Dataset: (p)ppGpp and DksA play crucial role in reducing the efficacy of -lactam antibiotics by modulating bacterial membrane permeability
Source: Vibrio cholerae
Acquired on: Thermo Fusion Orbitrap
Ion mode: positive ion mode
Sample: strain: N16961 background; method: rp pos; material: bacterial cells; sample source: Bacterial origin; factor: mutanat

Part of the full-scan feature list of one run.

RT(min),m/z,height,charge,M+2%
4.15,480.1285,5.3e3,-,-
4.15,117.0547,4.1e3,-,-
4.15,174.1278,4.1e3,-,-
4.18,334.1610,2.5e4,-,-
4.18,161.9814,1.0e4,-,-
4.18,222.1125,9.2e3,-,-
4.18,240.1652,8.2e3,-,-
4.18,239.0950,5.5e3,-,-
4.18,193.1224,5.1e3,-,-
4.21,318.1661,2.7e4,-,-
4.21,227.0639,1.3e4,-,-
4.21,378.1021,1.0e4,-,-
4.21,218.2196,5.9e3,-,-
4.21,298.0861,5.1e3,-,-
4.21,164.9772,4.2e3,-,-
4.24,183.1013,8.7e3,-,-
4.24,107.9669,6.3e3,-,-
4.24,225.1962,5.9e3,-,-
4.24,205.1224,5.3e3,-,-
4.24,172.1414,4.3e3,-,-
4.24,80.9480,3.8e3,-,-
4.27,375.2239,3.6e4,-,-
4.27,601.6620,2.5e4,-,-
4.27,286.1762,1.2e4,-,-
4.27,455.4073,5.7e3,-,-
4.27,282.2792,5.4e3,-,-
4.27,241.1799,4.5e3,-,-
4.29,444.0671,1.8e4,-,-
4.29,793.2735,1.3e4,1,-
4.29,120.9807,1.2e4,-,-
4.29,375.1877,1.2e4,-,-
4.29,351.0412,1.0e4,-,-
4.29,176.9845,4.9e3,-,-
4.32,345.2133,4.4e4,-,-
4.32,244.1115,3.4e4,-,-
4.32,208.1332,1.2e4,-,-
4.35,627.6433,4.0e4,2,-
4.35,635.6280,3.4e4,2,-
4.35,620.6483,2.3e4,-,-
4.35,635.1251,2.1e4,-,-
4.35,357.2497,1.6e4,-,-
4.35,631.1534,1.5e4,-,-
4.35,643.6101,1.1e4,-,-
4.35,631.6391,8.5e3,-,-
4.38,138.0550,2.0e4,-,-
4.38,405.1980,1.7e4,-,-
4.41,320.0718,3.4e4,-,-
4.41,215.1390,2.2e4,-,-
4.41,363.1764,2.2e4,-,-
4.41,346.0715,2.1e4,-,-
4.41,329.1821,1.6e4,-,-
4.41,376.6461,9.6e3,-,-
4.41,253.2527,5.4e3,-,-
4.44,586.1883,1.8e4,2,-
4.44,192.1383,8.1e3,-,-
4.44,299.1264,6.0e3,-,-
4.47,748.2535,1.9e4,-,-
4.47,141.0910,1.3e4,-,-
4.47,389.2395,9.4e3,-,-
4.47,235.2462,7.3e3,-,-
4.47,115.0391,6.8e3,-,-
4.47,164.9793,5.4e3,-,-
4.50,100.0758,2.9e4,-,-
4.50,348.1766,2.6e4,-,-
4.50,385.2362,2.5e4,-,-
4.50,385.2558,1.1e4,-,-
4.50,303.1664,9.7e3,-,-
4.53,212.0530,1.7e4,-,-
4.53,265.2526,7.4e3,-,-
4.53,100.1122,6.4e3,-,-
4.56,332.1816,3.6e4,-,-
4.56,762.2689,3.1e4,-,-
4.56,403.2301,2.7e4,-,-
4.56,768.1225,1.8e4,1,-
4.56,389.2032,8.2e3,-,-
4.56,190.0710,7.7e3,-,-
4.56,625.2465,6.2e3,-,-
4.56,376.1716,6.0e3,-,-
4.59,423.6558,4.4e4,-,-
4.59,431.6419,2.2e4,-,-
4.59,419.2137,6.5e3,-,-
4.59,370.1360,4.4e3,-,-
4.62,302.1716,1.7e4,-,-
4.62,304.1504,1.4e4,-,-
4.62,116.1071,7.6e3,-,-
4.62,150.0059,5.9e3,-,-
4.62,128.1071,5.2e3,-,-
4.65,362.1923,4.4e4,-,-
4.65,347.1926,1.9e4,-,-
4.65,286.1761,1.6e4,-,-
4.65,345.2134,1.6e4,-,-
4.65,281.2476,5.6e3,-,-
4.65,361.2082,4.9e3,-,-
4.68,290.1711,3.3e4,-,-
4.68,317.1820,2.1e4,-,-
4.68,432.2454,1.4e4,-,-
4.71,748.2532,2.6e4,-,-
4.71,331.1976,1.9e4,-,-
4.71,110.1046,6.1e3,-,-
4.71,357.0670,5.8e3,-,-
